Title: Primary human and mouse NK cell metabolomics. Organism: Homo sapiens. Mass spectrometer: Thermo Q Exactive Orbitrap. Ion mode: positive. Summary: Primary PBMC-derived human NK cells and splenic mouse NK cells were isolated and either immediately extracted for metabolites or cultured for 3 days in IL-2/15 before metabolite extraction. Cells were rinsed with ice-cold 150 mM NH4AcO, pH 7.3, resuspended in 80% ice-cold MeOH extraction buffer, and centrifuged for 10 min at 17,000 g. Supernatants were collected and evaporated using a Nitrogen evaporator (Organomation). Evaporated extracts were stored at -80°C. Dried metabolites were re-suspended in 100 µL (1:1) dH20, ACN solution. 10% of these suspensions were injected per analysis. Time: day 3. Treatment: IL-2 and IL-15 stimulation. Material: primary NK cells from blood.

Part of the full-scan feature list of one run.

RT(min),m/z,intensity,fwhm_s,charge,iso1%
9.20,316.906,1.2e4,13,-,-
9.20,436.865,1.2e4,17,-,-
9.26,447.066,1.1e5,13,-,-
9.26,346.040,7.6e4,14,-,-
9.26,712.149,3.0e4,31,-,-
9.26,766.774,2.7e4,31,-,-
9.26,766.698,2.6e4,45,-,-
9.26,664.605,2.1e4,24,-,-
9.26,830.756,1.6e4,34,-,-
9.26,458.847,1.5e4,13,-,-
9.26,198.943,1.5e4,27,-,-
9.26,711.862,1.4e4,40,-,-
9.26,664.739,1.4e4,41,-,-
9.26,906.189,1.2e4,24,-,-
9.32,262.906,3.4e4,31,-,-
9.32,532.169,2.4e4,10,-,-
9.32,766.619,2.3e4,38,-,-
9.32,300.891,1.8e4,31,-,-
9.37,142.948,1.1e5,34,-,-
9.37,179.990,2.0e4,34,-,-
9.37,139.098,1.5e4,24,-,-
9.37,136.931,1.1e4,20,-,-
9.37,503.207,1.1e4,14,-,-
9.37,146.043,9.2e3,13,-,-
9.37,266.109,9.2e3,17,-,-
9.37,202.068,8.8e3,17,-,-
9.37,80.050,8.8e3,206,-,-
9.43,164.930,4.9e4,34,-,-
9.43,161.980,2.0e4,34,-,-
9.43,220.925,1.7e4,21,-,-
9.43,201.972,1.3e4,31,-,-
9.43,303.047,1.2e4,17,-,-
9.43,112.116,1.2e4,17,-,-
9.43,193.094,1.1e4,17,-,-
9.43,505.158,1.1e4,14,-,-
9.43,231.011,1.0e4,14,-,-
9.43,476.199,9.6e3,14,-,-
9.43,189.134,8.9e3,17,-,-
9.49,175.144,2.9e4,17,-,-
9.49,203.006,2.8e4,41,-,-
